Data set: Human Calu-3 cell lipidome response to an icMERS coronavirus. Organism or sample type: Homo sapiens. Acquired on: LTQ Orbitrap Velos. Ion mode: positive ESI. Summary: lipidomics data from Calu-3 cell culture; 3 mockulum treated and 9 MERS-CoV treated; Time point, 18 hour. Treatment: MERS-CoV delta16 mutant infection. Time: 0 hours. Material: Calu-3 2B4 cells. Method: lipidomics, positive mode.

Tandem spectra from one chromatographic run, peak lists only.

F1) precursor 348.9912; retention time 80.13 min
major	95.085,104.992,107.085,109.101,121.102,123.117,125.163,149.134,167.001,179.028,183.956,184.986,206.070,217.992,288.987,330.205,331.250,331.279

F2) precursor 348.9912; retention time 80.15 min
major	288.971,331.261
minor	111.077,149.005,167.139,181.178,187.160,193.093,194.158,195.229,217.238,221.211,223.232,231.188,233.199,235.255,247.129,249.133,261.230,263.111,265.233,266.983,277.335,279.294,290.168,291.141,295.296,303.234,304.329,305.257,306.187,307.315,321.351,327.796,332.304,347.385

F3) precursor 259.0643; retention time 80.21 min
major	198.980,217.063,241.222
minor	113.072,123.091,131.075,135.142,139.127,145.193,151.161,156.973,161.186,165.211,171.138,176.991,184.192,185.111,202.138,211.227,216.165,222.193,223.266,227.075,231.207,240.244,242.204

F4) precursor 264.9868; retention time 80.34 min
major	247.167
minor	80.986,95.118,104.999,109.062,111.122,113.100,123.056,135.021,137.056,139.086,146.996,149.081,151.147,153.105,163.166,177.154,180.988,183.175,189.160,191.179,193.086,195.207,204.119,205.088,206.114,207.074,209.142,219.136,221.112,222.043,223.101,229.175,237.168,246.165,248.067

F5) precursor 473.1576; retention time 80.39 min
major	195.036,237.083,361.158,417.219
minor	103.075,104.992,116.968,137.059,177.992,243.829,267.122,296.942,325.163,385.215,451.912,457.173

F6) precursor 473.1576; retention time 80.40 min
major	237.095,417.287
minor	195.025,279.243,287.120,288.999,291.020,315.308,325.325,367.132,371.403,388.190,389.080,391.103,413.310,415.216,429.506,431.366,454.427,455.414,456.354

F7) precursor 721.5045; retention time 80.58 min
major	184.020,597.544,661.452,663.380,702.663,703.677,704.601
minor	421.327,464.395,485.420,505.267,527.176,533.355,547.471,559.437,573.505,576.746,580.590,589.485,605.560,633.556,635.773,636.549,637.392,639.068,645.509,647.637,658.412,660.622,662.499,664.196,675.661,679.303,681.095,685.692,686.754

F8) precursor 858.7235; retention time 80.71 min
major	183.993,840.926
minor	382.353,478.502,483.480,504.469,559.956,573.070,574.349,575.152,576.058,576.725,601.631,602.527,659.701,675.619,694.066,704.012,717.951,719.613,728.749,771.592,772.402,773.685,774.954,776.762,777.598,798.666,799.655,800.677,801.376,814.585,815.689,823.152,841.830,850.202

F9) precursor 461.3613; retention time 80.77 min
major	149.023
minor	95.086,133.019,138.001,179.027,181.083,195.100,207.966,222.061,255.121,294.913,329.149,329.196,337.879,357.794,363.323,387.211,401.250,403.227,450.739

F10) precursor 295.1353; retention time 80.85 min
major	237.161,277.194
minor	97.102,109.057,110.990,121.164,123.142,137.068,139.089,149.180,151.131,157.114,169.058,177.144,179.073,191.149,193.146,197.142,199.112,209.106,219.035,221.115,223.272,225.137,233.194,234.186,235.221,236.021,239.136,249.278,251.160,253.182,259.310,267.234,276.182,278.216

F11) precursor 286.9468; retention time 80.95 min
major	104.931,269.269
minor	129.071,141.953,155.079,163.156,171.037,175.108,177.085,198.179,199.168,205.078,211.167,223.171,224.916,226.040,227.135,228.274,229.070,241.206,243.104,244.034,245.167,246.116,251.099,268.241,270.237

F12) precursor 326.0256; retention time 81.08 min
major	224.979,266.987
minor	98.984,141.996,153.070,162.998,163.035,174.992,183.023,197.078,207.976,216.990,223.995,229.102,233.036,249.974,251.048,266.006,267.011,267.994
